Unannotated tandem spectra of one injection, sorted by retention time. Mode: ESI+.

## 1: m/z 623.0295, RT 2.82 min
big peaks, over 30%: 540.005, 623.032, 477.988, 558.017. mid-size peaks, 5 to 30%: 393.972, 475.994, 331.955, 289.945, 455.991, 269.941, 351.965, 413.981, 541.007, 415.974, 290.935, 287.952, 333.950, 311.950, 329.959, 245.941, 457.985, 246.924, 291.945, 274.938, 352.951, 267.946, 395.969, 353.959.

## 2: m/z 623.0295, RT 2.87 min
big peaks, over 30%: 540.006, 623.033, 477.988, 558.017. mid-size peaks, 5 to 30%: 475.994, 393.971, 455.984, 413.980, 331.960, 289.951, 415.969, 541.006, 351.962, 311.950, 457.980, 269.939, 125.992, 274.934, 245.941, 291.939, 267.943, 290.931, 287.951, 395.966, 247.935, 333.954, 329.967, 478.976.

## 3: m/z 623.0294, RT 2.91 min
big peaks, over 30%: 540.004, 623.032, 558.015, 477.990. mid-size peaks, 5 to 30%: 393.970, 455.988, 331.955, 289.948, 541.005, 475.993, 415.969, 413.976, 351.966, 125.992, 290.929, 269.940, 329.960, 267.944, 287.954, 245.940, 353.956, 373.965, 333.948, 457.981, 204.977, 247.933. small peaks, up to 5%: 274.935, 248.980.

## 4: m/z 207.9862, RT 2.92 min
big peaks, over 30%: 174.985. mid-size peaks, 5 to 30%: 120.953, 138.966, 166.957, 156.975, 192.993, 104.962, 203.072, 148.953, 184.978, 176.979, 167.981, 154.055, 158.986, 165.139, 157.979.

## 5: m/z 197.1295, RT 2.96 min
big peaks, over 30%: 174.985, 156.973. mid-size peaks, 5 to 30%: 138.962, 120.953, 116.978, 176.982, 140.957, 106.994, 124.115, 154.082, 147.059, 176.040, 158.975, 137.035, 153.064, 185.087, 194.985, 112.113. small peaks, up to 5%: 192.995, 139.962, 150.964.

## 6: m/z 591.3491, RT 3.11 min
big peaks, over 30%: 278.192. mid-size peaks, 5 to 30%: 233.133, 279.195. small peaks, up to 5%: 191.089, 234.139, 117.071.

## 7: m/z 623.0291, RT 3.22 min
big peaks, over 30%: 540.004, 623.032, 477.990. mid-size peaks, 5 to 30%: 558.015, 475.997, 393.973, 455.986, 413.976, 415.976, 269.939, 289.949, 331.956, 351.960, 290.928, 287.953, 541.012, 457.978, 245.940, 267.947, 373.969, 291.939, 125.993, 243.943, 559.010. small peaks, up to 5%: 478.988, 311.954, 229.930, 353.961.

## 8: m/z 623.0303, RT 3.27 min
big peaks, over 30%: 540.006, 623.032, 477.991, 558.017. mid-size peaks, 5 to 30%: 331.958, 393.973, 455.984, 541.008, 289.948, 475.996, 413.979, 269.940, 415.971, 351.965, 290.929, 373.968, 287.955, 292.927, 329.958, 349.966, 245.940, 186.963, 243.939, 291.937, 333.953, 247.935, 311.950, 309.956.

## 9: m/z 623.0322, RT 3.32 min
big peaks, over 30%: 540.005, 623.030, 477.989, 558.015. mid-size peaks, 5 to 30%: 393.970, 415.971, 455.983, 331.957, 475.992, 269.941, 413.976, 311.950, 351.962, 289.947, 287.950, 541.008, 245.938, 125.993, 267.944, 290.929, 291.936, 333.950, 395.968, 274.931, 373.961, 559.014, 309.957, 204.977.

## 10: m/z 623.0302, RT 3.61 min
big peaks, over 30%: 540.003, 623.033, 477.986. mid-size peaks, 5 to 30%: 558.014, 393.971, 455.988, 413.979, 475.994, 331.956, 289.948, 415.971, 274.935, 290.934, 541.005, 125.993, 291.943, 247.934, 269.939, 311.950, 478.984, 353.955, 349.966, 186.965, 352.948, 333.947, 351.961. small peaks, up to 5%: 265.944, 559.022.

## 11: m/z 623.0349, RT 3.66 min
big peaks, over 30%: 540.005, 623.031, 558.016, 477.990, 393.973. mid-size peaks, 5 to 30%: 475.992, 413.979, 331.956, 455.987, 289.947, 541.009, 269.943, 245.939, 287.948, 333.947, 351.957, 415.974, 292.925, 291.941, 274.934, 229.929, 478.983, 243.940, 373.962, 248.917, 125.995, 457.985, 288.931.

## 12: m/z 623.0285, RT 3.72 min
big peaks, over 30%: 540.004, 623.029, 477.990, 558.016, 393.972. mid-size peaks, 5 to 30%: 331.956, 455.987, 415.969, 475.992, 289.948, 413.978, 269.937, 541.005, 351.959, 311.950, 274.933, 245.939, 287.948, 352.943, 248.978, 204.976, 290.925, 267.948, 246.921, 291.941, 457.983, 353.957, 243.940.

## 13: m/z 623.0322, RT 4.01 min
big peaks, over 30%: 540.003, 623.031, 621.418, 558.016, 477.988. mid-size peaks, 5 to 30%: 393.970, 475.997, 415.970, 289.943, 455.987, 331.955, 351.962, 245.939, 413.980, 269.943, 309.952, 457.984, 541.004, 287.952, 311.954, 352.945, 204.975, 274.935, 353.958, 247.930, 329.963, 267.942, 125.992.

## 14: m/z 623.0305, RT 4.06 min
big peaks, over 30%: 540.006, 623.035, 477.990. mid-size peaks, 5 to 30%: 558.018, 475.995, 393.972, 455.988, 331.956, 413.980, 289.950, 287.953, 415.971, 457.987, 351.964, 290.936, 541.008, 395.968, 247.936, 274.934, 478.979, 621.413, 267.945, 309.952, 248.973, 269.938, 245.942, 125.994, 411.986.

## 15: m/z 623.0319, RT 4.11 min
big peaks, over 30%: 540.006, 623.031, 477.991, 558.016. mid-size peaks, 5 to 30%: 475.992, 393.973, 455.991, 269.941, 289.950, 415.978, 413.979, 331.959, 541.008, 290.930, 351.961, 267.943, 245.941, 333.955, 291.943, 309.951, 329.959, 125.990, 353.957, 247.934, 559.017, 621.406, 250.909, 274.933.

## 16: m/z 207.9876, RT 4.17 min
big peaks, over 30%: 184.113. mid-size peaks, 5 to 30%: 156.977, 138.127, 185.116, 138.965, 186.118, 149.044, 112.034, 138.030, 186.963. small peaks, up to 5%: 184.967, 120.953.

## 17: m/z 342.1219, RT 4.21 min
big peaks, over 30%: 268.099, 328.105, 342.121, 314.087, 333.117. mid-size peaks, 5 to 30%: 319.097, 269.101, 316.085, 298.076, 305.083, 334.107, 280.067, 320.094. small peaks, up to 5%: 212.108, 317.093, 329.108, 315.098, 335.110, 286.106, 324.057, 270.103, 339.130, 281.066, 325.123.

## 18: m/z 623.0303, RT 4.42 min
big peaks, over 30%: 540.008, 623.034, 477.988, 558.016. mid-size peaks, 5 to 30%: 393.972, 331.956, 351.969, 475.995, 413.979, 415.974, 455.992, 289.947, 541.010, 329.960, 287.949, 290.930, 245.940, 311.952, 269.941, 457.985, 274.932, 125.992, 247.938, 353.957, 309.956, 333.946, 373.961, 411.978.

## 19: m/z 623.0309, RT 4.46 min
big peaks, over 30%: 540.005, 623.031, 477.990, 558.016. mid-size peaks, 5 to 30%: 393.972, 455.986, 413.976, 289.949, 290.934, 475.990, 331.956, 245.940, 125.993, 541.013, 351.962, 415.974, 267.946, 274.933, 457.978, 291.942, 311.954, 309.956, 292.925, 329.960, 373.965, 333.951, 269.937, 349.967.

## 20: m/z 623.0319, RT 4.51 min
big peaks, over 30%: 540.007, 623.033, 558.017, 477.990. mid-size peaks, 5 to 30%: 393.970, 475.993, 455.984, 331.955, 541.003, 274.935, 413.979, 269.941, 351.963, 289.946, 245.938, 290.931, 415.973, 309.959, 287.951, 353.960, 125.994, 291.943, 395.970, 250.912, 247.937, 333.954, 267.947, 373.973.

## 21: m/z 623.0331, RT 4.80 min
big peaks, over 30%: 540.005, 623.031, 477.988, 558.014. mid-size peaks, 5 to 30%: 393.970, 475.990, 455.987, 331.955, 269.938, 413.975, 415.970, 351.960, 125.991, 541.013, 395.965, 274.932, 245.938, 289.946, 287.952, 247.929, 457.977, 353.954, 288.936, 285.954, 168.006, 290.935, 292.922, 309.955.

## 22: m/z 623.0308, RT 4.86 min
big peaks, over 30%: 540.004, 623.030, 477.991, 558.015. mid-size peaks, 5 to 30%: 393.970, 475.991, 413.975, 455.989, 331.956, 415.975, 351.958, 269.941, 274.935, 125.990, 290.932, 309.953, 287.954, 289.944, 333.954, 311.956, 353.960, 541.015, 212.919, 478.984, 291.942, 559.022, 329.961, 245.943.

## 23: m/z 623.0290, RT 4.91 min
big peaks, over 30%: 540.005, 623.030, 477.990. mid-size peaks, 5 to 30%: 558.015, 393.972, 475.994, 455.986, 415.970, 290.932, 331.958, 351.963, 289.944, 413.978, 291.937, 287.944, 247.935, 457.990, 274.932, 311.953, 541.010, 204.974, 329.962, 125.995, 285.957, 269.944, 267.943, 349.967, 373.964.

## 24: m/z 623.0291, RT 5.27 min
big peaks, over 30%: 540.005, 623.030, 558.017, 477.991. mid-size peaks, 5 to 30%: 393.970, 475.994, 289.945, 541.002, 331.958, 351.963, 269.935, 413.978, 415.976, 291.945, 274.934, 455.992, 329.963, 229.923, 373.973, 311.944, 267.945, 125.994, 287.950, 457.986, 352.948, 309.954, 245.967, 186.965.

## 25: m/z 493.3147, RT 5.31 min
big peaks, over 30%: 493.314. mid-size peaks, 5 to 30%: 419.172, 420.169, 259.115, 365.143, 421.179. small peaks, up to 5%: 361.390, 129.001, 437.178, 180.953.

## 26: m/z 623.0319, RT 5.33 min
big peaks, over 30%: 540.005, 623.033, 477.988, 558.020. mid-size peaks, 5 to 30%: 393.971, 455.985, 475.994, 331.958, 413.980, 415.970, 186.964, 541.003, 269.940, 287.949, 351.962, 289.947, 248.973, 247.934, 290.932, 395.970, 329.959, 265.946, 212.919, 559.018, 204.976, 125.994, 292.938, 309.952.

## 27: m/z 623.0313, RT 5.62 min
big peaks, over 30%: 623.029, 540.008, 477.989, 558.018, 393.970. mid-size peaks, 5 to 30%: 475.991, 413.977, 331.955, 455.988, 289.950, 269.940, 541.011, 351.961, 290.930, 287.950, 245.941, 311.952, 457.984, 246.921, 274.935, 329.957, 333.944, 415.974, 247.934, 229.926, 307.965, 291.942, 373.966.

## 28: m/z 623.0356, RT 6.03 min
big peaks, over 30%: 540.004, 623.033, 477.990. mid-size peaks, 5 to 30%: 393.972, 476.000, 331.954, 558.020, 455.992, 289.947, 413.976, 541.006, 269.939, 274.935, 373.967, 125.991, 351.962, 415.974, 311.949, 247.935, 287.948, 542.012, 349.966, 395.973, 559.009, 353.960, 245.942, 391.978, 329.962.

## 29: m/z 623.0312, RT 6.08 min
big peaks, over 30%: 540.004, 623.031, 558.012, 393.971. mid-size peaks, 5 to 30%: 477.987, 475.992, 413.977, 269.938, 289.947, 415.972, 455.984, 247.934, 331.956, 290.927, 395.968, 291.940, 274.937, 541.006, 559.012, 457.983, 248.921, 287.945, 351.964, 311.946, 245.935, 246.922, 190.974, 333.946.

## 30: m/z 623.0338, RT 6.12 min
big peaks, over 30%: 540.007, 623.035, 558.018. mid-size peaks, 5 to 30%: 475.992, 477.990, 455.987, 393.972, 287.952, 541.011, 351.964, 289.950, 331.958, 288.937, 413.982, 245.943, 395.971, 415.973, 274.933, 243.948, 311.947, 229.926, 457.979, 292.923, 478.994, 353.962, 164.954, 269.943, 373.965.

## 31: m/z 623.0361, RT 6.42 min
big peaks, over 30%: 540.004, 623.031, 477.992. mid-size peaks, 5 to 30%: 558.015, 475.993, 393.970, 455.985, 289.945, 290.933, 331.958, 415.976, 413.980, 351.967, 245.939, 269.935, 349.966, 329.959, 541.008, 274.932, 247.937, 246.926, 287.955, 291.937, 353.959, 311.953, 457.993, 229.918, 391.964.

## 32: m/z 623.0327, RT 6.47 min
big peaks, over 30%: 623.032, 540.007, 477.989, 475.997, 558.017. mid-size peaks, 5 to 30%: 541.011, 393.970, 455.993, 351.962, 287.953, 413.981, 415.973, 248.921, 289.953, 331.954, 269.936, 290.937, 228.973, 373.968, 395.969, 212.920, 329.964, 352.953, 291.940, 411.981, 247.940, 333.956, 311.955.

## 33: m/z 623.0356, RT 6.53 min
big peaks, over 30%: 623.032, 540.006, 477.989, 455.983. mid-size peaks, 5 to 30%: 558.019, 393.972, 331.956, 413.980, 290.925, 475.995, 541.007, 204.976, 333.954, 269.940, 291.940, 415.971, 289.947, 351.964, 311.953, 329.957, 288.933, 559.020, 371.973, 285.959, 287.950, 457.982, 395.954, 354.948.

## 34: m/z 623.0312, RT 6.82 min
big peaks, over 30%: 540.005, 623.034, 558.020, 477.991. mid-size peaks, 5 to 30%: 393.971, 455.988, 475.996, 269.943, 331.957, 415.976, 541.010, 373.967, 290.930, 413.980, 125.991, 351.968, 287.954, 289.950, 246.919, 416.951, 479.002, 353.957, 204.976, 457.989, 559.018, 227.994, 311.950, 267.944.

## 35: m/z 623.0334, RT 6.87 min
big peaks, over 30%: 540.007, 623.032, 477.993, 558.016, 393.975. mid-size peaks, 5 to 30%: 455.987, 413.978, 475.990, 331.958, 269.940, 291.941, 541.004, 351.963, 373.974, 254.927, 289.949, 125.992, 415.973, 245.941, 478.983, 292.919, 329.957, 309.954, 290.929, 411.986, 274.930, 287.950, 182.966.

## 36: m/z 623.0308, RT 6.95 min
big peaks, over 30%: 540.006, 623.031, 477.990. mid-size peaks, 5 to 30%: 558.019, 287.951, 475.994, 415.970, 289.942, 455.985, 393.974, 413.976, 541.013, 331.955, 351.965, 373.964, 309.957, 247.929, 269.933, 125.994, 245.942, 206.973, 285.954, 329.970, 395.966, 353.957, 411.990, 478.979, 123.995.

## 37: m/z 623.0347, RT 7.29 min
big peaks, over 30%: 540.006, 623.030, 477.990. mid-size peaks, 5 to 30%: 455.990, 558.017, 393.976, 475.989, 351.962, 269.944, 331.954, 415.971, 267.945, 413.970, 287.950, 245.935, 511.399, 274.937, 311.952, 391.977, 373.968, 248.979, 290.928, 457.984, 559.023, 354.949, 289.947, 246.922, 478.982.

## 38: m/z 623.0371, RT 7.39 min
big peaks, over 30%: 540.007, 623.035, 477.988. mid-size peaks, 5 to 30%: 393.969, 558.016, 455.983, 413.977, 351.965, 331.958, 541.006, 269.939, 475.995, 291.943, 373.962, 274.936, 333.956, 415.976, 287.946, 289.939, 311.944, 329.959, 267.947, 478.989, 414.968, 247.934, 292.923, 354.949, 168.016.

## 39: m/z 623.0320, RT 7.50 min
big peaks, over 30%: 540.004, 623.031, 477.987. mid-size peaks, 5 to 30%: 558.017, 393.971, 475.993, 331.957, 455.992, 413.979, 415.974, 329.956, 351.962, 395.975, 191.958, 333.945, 289.951, 457.986, 287.954, 288.942, 244.929, 269.944, 290.927, 416.962, 316.935, 267.948, 559.010, 354.942, 451.211.

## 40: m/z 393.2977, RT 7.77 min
big peaks, over 30%: 177.088, 393.296. mid-size peaks, 5 to 30%: 283.153, 178.093, 353.196, 281.179, 391.224, 149.017, 207.100, 253.142, 323.153.

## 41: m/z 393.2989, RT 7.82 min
big peaks, over 30%: 393.297. mid-size peaks, 5 to 30%: 177.091, 281.172. small peaks, up to 5%: 207.099, 149.026, 282.176, 391.259, 283.155, 178.088, 209.106.

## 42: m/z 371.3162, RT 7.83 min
big peaks, over 30%: 101.059, 111.045, 368.424, 129.054. mid-size peaks, 5 to 30%: 369.428, 102.064, 255.220, 147.070. small peaks, up to 5%: 368.302, 112.044, 369.281.

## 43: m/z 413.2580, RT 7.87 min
big peaks, over 30%: 301.137, 381.186, 140.142, 181.091. mid-size peaks, 5 to 30%: 124.081, 369.197.

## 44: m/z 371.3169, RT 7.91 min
big peaks, over 30%: 368.424, 369.429. mid-size peaks, 5 to 30%: 369.283, 369.195, 229.034. small peaks, up to 5%: 324.324.

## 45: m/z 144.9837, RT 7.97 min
big peaks, over 30%: 121.967. mid-size peaks, 5 to 30%: 131.963, 103.958, 123.966, 133.959, 105.953. small peaks, up to 5%: 129.009.

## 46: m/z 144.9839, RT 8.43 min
big peaks, over 30%: 121.966, 123.963, 131.962. mid-size peaks, 5 to 30%: 103.955, 133.960. small peaks, up to 5%: 122.966, 105.955.

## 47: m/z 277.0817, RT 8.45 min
big peaks, over 30%: 212.019, 254.062, 169.971. mid-size peaks, 5 to 30%: 236.056, 171.965, 256.057, 255.067, 214.013, 194.009, 121.969, 137.001, 179.959, 222.013, 196.003, 105.067, 89.940, 166.031, 238.053, 268.171, 117.075, 225.008, 98.095, 213.023, 180.959, 170.964, 138.925, 153.963, 151.961.

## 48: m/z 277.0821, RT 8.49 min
big peaks, over 30%: 212.016, 254.064, 169.970, 256.062. mid-size peaks, 5 to 30%: 179.967, 236.055, 194.005, 222.014, 171.969, 218.110, 238.058, 214.010, 133.958, 105.069, 155.951, 167.023, 153.959, 151.960, 224.003.

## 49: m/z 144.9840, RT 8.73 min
big peaks, over 30%: 121.966, 103.954, 123.964. mid-size peaks, 5 to 30%: 131.963, 133.961, 105.953. small peaks, up to 5%: 122.971.

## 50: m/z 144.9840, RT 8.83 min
big peaks, over 30%: 121.967. mid-size peaks, 5 to 30%: 131.962, 123.965, 103.956. small peaks, up to 5%: 105.955, 133.958, 122.973.

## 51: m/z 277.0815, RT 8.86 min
big peaks, over 30%: 169.972, 254.066, 212.017, 256.062. mid-size peaks, 5 to 30%: 171.967, 214.016, 179.965, 213.025, 236.054, 194.010, 224.018, 222.013, 108.916, 238.051, 196.004, 164.017, 181.963, 151.961, 147.996, 117.067, 255.064, 150.980, 191.096. small peaks, up to 5%: 98.094.

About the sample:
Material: retention time standard mix
Run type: standard
Study: 3D Nightshades Soils, Blanks, Standards
Accession: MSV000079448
